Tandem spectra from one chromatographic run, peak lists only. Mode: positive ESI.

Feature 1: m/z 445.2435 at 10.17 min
++++ [above 50% of base peak]: 445.2425, 443.2929. +++ [15-50%]: 443.3283. ++ [4-15%]: 443.1747, 442.3660, 402.2388, 400.2610, 360.0312, 341.1886, 296.3232, 295.1866, 255.1320, 254.1360, 240.9638, 216.9177, 211.0143, 184.8843, 177.0572, 147.0166, 140.0438, 139.0726, 121.0019.

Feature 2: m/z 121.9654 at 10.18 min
++++ [above 50% of base peak]: 121.9649. + [below 4%]: 83.0577.

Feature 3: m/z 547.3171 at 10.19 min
++++ [above 50% of base peak]: 479.3238. +++ [15-50%]: 547.3155, 545.3779, 480.3288, 124.9347. ++ [4-15%]: 545.5054, 545.4471, 545.3085, 499.3498, 497.3275, 481.3348, 479.0360, 414.9883, 380.9721, 354.0108, 340.8463, 336.9926, 310.8264, 263.1306, 186.0681, 110.0670, 107.9683.

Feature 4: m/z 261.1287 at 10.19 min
++++ [above 50% of base peak]: 261.1314. ++ [4-15%]: 204.1011, 125.0258, 90.9750. + [below 4%]: 216.0332, 126.0273, 104.0046.

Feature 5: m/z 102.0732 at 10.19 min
++++ [above 50% of base peak]: 101.0706. +++ [15-50%]: 102.1262, 102.0730.

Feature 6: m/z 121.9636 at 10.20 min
++++ [above 50% of base peak]: 121.9659. ++ [4-15%]: 122.0660. + [below 4%]: 122.3915, 122.0959.

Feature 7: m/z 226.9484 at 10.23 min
++++ [above 50% of base peak]: 90.9758. +++ [15-50%]: 158.9642. ++ [4-15%]: 184.2001, 176.9642, 91.9815. + [below 4%]: 211.1108, 110.1016, 109.9895.

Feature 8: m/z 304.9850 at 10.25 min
++++ [above 50% of base peak]: 190.0228, 168.0369, 113.0610, 91.0518. +++ [15-50%]: 303.1406, 238.9505, 213.2327, 169.0419, 151.9991, 151.0093. ++ [4-15%]: 304.9881, 303.1034.

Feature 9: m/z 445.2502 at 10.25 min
++++ [above 50% of base peak]: 443.3372, 443.3012. +++ [15-50%]: 399.2425. ++ [4-15%]: 443.2527, 401.3541, 378.1586, 361.1481, 360.9416, 353.2230, 311.0088, 308.9345, 287.0349, 276.9781, 260.9053, 218.9078, 206.8766, 190.0112, 165.0866, 145.9314, 140.9735, 112.0536, 107.9664.

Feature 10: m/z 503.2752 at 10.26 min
++++ [above 50% of base peak]: 503.2778. +++ [15-50%]: 457.2867. ++ [4-15%]: 501.5303, 501.3797, 501.3299, 455.3125, 437.1940, 399.2336, 392.1315, 375.2051, 365.0135, 357.1844, 338.1583, 294.9403, 281.2654, 265.9915, 240.9750, 187.9925, 169.1210, 158.9623, 90.9763, 80.9460.

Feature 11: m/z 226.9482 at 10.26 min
++++ [above 50% of base peak]: 158.9630, 90.9763. ++ [4-15%]: 188.1470, 184.2032, 184.0260, 97.1022.

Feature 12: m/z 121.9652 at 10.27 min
++++ [above 50% of base peak]: 121.9651. + [below 4%]: 103.9547.

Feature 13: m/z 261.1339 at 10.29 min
++++ [above 50% of base peak]: 261.1310. ++ [4-15%]: 200.0792, 192.0320, 160.0489, 158.9660. + [below 4%]: 187.0964.

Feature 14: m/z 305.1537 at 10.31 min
++++ [above 50% of base peak]: 305.1566. +++ [15-50%]: 212.2373. ++ [4-15%]: 261.0398, 258.9948, 258.0078, 237.1173, 236.9829, 217.0966, 191.1172, 191.0331, 190.0179, 170.0256, 155.9663, 151.0146, 105.0030, 91.0521. + [below 4%]: 303.3004, 221.0900, 175.0935, 171.0304, 80.9452.

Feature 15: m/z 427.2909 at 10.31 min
++++ [above 50% of base peak]: 315.0383, 226.9480, 90.9786. +++ [15-50%]: 410.3235, 388.9603, 371.1390, 367.0264, 360.0843, 316.9811, 313.2173, 311.7551, 299.1286, 285.0746, 219.1247, 165.0134, 126.0653, 81.0707, 80.9467.

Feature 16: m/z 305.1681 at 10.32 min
++++ [above 50% of base peak]: 212.2364, 155.9609. +++ [15-50%]: 262.1528, 244.1505, 236.9969, 190.0184, 173.0789, 170.0275, 168.0368, 151.0091, 104.0104, 92.0584, 91.0556, 90.9754, 87.9754.

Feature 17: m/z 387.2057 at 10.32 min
++++ [above 50% of base peak]: 385.2555. +++ [15-50%]: 342.2173, 341.1934, 189.0096, 182.9796. ++ [4-15%]: 324.3206, 251.0092, 244.1011, 235.1263, 152.9615.

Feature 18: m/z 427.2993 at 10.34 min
++++ [above 50% of base peak]: 427.3042. +++ [15-50%]: 90.9739. ++ [4-15%]: 408.3569, 381.9892, 380.4297, 380.0251, 359.9514, 358.9506, 316.8369, 290.1915, 276.0258, 258.9496, 246.0858, 226.9542, 221.0016, 199.1310, 190.9008, 170.0305, 163.0993, 159.1193, 158.9617, 140.0656.

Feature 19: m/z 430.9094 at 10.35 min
++++ [above 50% of base peak]: 429.2856, 226.9518. +++ [15-50%]: 428.3089, 158.9620, 90.9731. ++ [4-15%]: 429.2336, 428.2717, 390.9225, 383.2347, 370.9632, 369.3025, 369.2570, 362.9684, 319.0475, 313.1628, 304.8713, 285.9917, 229.9627, 168.9928, 165.0522, 141.0629, 98.9822.

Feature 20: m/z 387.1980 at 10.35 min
++++ [above 50% of base peak]: 387.1971. +++ [15-50%]: 385.2598. ++ [4-15%]: 368.2625, 351.3116, 343.2137, 342.1948, 341.1912, 321.1393, 317.1882, 295.1920, 221.0791, 216.9197, 169.1660. + [below 4%]: 267.1157.

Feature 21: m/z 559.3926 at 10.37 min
++++ [above 50% of base peak]: 557.5815, 557.5013, 556.8852, 539.1846, 515.3195, 504.1161, 490.9855, 461.7030, 422.9572, 422.0087, 390.9416, 365.0120, 326.9386, 230.0223, 228.9935, 222.9723, 168.0752, 158.9643, 151.1118, 125.1327, 125.0675, 124.0849.

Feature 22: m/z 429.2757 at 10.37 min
++++ [above 50% of base peak]: 427.3018, 226.9527. +++ [15-50%]: 429.2811. ++ [4-15%]: 427.2259, 415.2272, 405.2003, 386.9755, 386.0524, 380.9682, 315.0961, 294.9992, 263.0458, 213.9243, 168.0342, 158.9633, 147.0111, 135.0784, 135.0054, 119.0890.

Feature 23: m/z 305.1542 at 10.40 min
++++ [above 50% of base peak]: 305.1585. ++ [4-15%]: 267.1826, 258.0227, 192.9822, 176.0394, 170.0283, 155.9679, 147.0143, 104.0082, 91.0527, 90.9739. + [below 4%]: 303.2683, 302.6984, 288.1139, 218.0997, 190.0155.

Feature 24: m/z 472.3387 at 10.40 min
++++ [above 50% of base peak]: 472.3362. +++ [15-50%]: 470.3492, 470.2952, 389.0888, 369.2229, 337.2977, 337.1883, 303.1382, 234.0271, 190.0183, 176.0600, 171.1407, 134.0228, 124.1185, 90.9767. ++ [4-15%]: 335.9615.

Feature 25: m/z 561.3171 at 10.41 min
++++ [above 50% of base peak]: 559.5194, 559.3802. ++ [4-15%]: 559.5745, 537.9768, 519.2770, 515.3120, 494.9492, 427.2633, 400.9605, 363.2495, 310.3177, 286.9847, 282.3402, 268.9998, 265.2524, 251.8924, 233.0280, 226.9539, 158.9675, 149.0959, 124.0978, 98.9871.

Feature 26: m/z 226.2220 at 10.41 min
++++ [above 50% of base peak]: 90.9759. +++ [15-50%]: 226.2189, 158.9629. ++ [4-15%]: 176.9731, 170.0748, 159.0812, 125.0703, 80.9484.

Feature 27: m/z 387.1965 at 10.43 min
++++ [above 50% of base peak]: 387.2015. +++ [15-50%]: 385.2863, 385.2520. ++ [4-15%]: 385.2093, 342.1931, 341.1909, 325.0049, 321.1363, 319.1751, 304.9797, 283.1672, 252.9700, 248.9884, 217.0432, 173.9877, 170.2182, 133.0834, 118.9728, 80.9472.

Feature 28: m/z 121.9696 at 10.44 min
++++ [above 50% of base peak]: 121.9658. + [below 4%]: 80.0524.

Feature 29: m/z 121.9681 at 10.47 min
++++ [above 50% of base peak]: 121.9647. + [below 4%]: 103.9563.

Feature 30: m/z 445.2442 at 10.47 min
++++ [above 50% of base peak]: 445.2428, 443.2979. +++ [15-50%]: 443.3401. ++ [4-15%]: 426.9863, 409.0200, 400.0375, 343.1967, 342.2001, 332.9659, 315.0835, 311.0089, 306.9413, 297.8514, 294.9332, 272.9922, 256.9548, 233.0235, 196.0086, 185.8927, 162.9890, 158.9551, 108.0471.

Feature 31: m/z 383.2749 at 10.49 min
++++ [above 50% of base peak]: 383.2804. ++ [4-15%]: 381.2989, 381.2245, 380.9986, 338.3474, 316.9842, 281.1316, 221.1382, 190.8923, 161.0851, 152.0030, 121.1040, 114.0894, 87.0435.

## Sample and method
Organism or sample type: Homo sapiens
MS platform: maXis impact HD
Material: stool (fecal swab)
Extract: 90% ethanol-water
Method: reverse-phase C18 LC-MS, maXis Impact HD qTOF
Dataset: American Gut Phase 1 - Metabolomics
Accession: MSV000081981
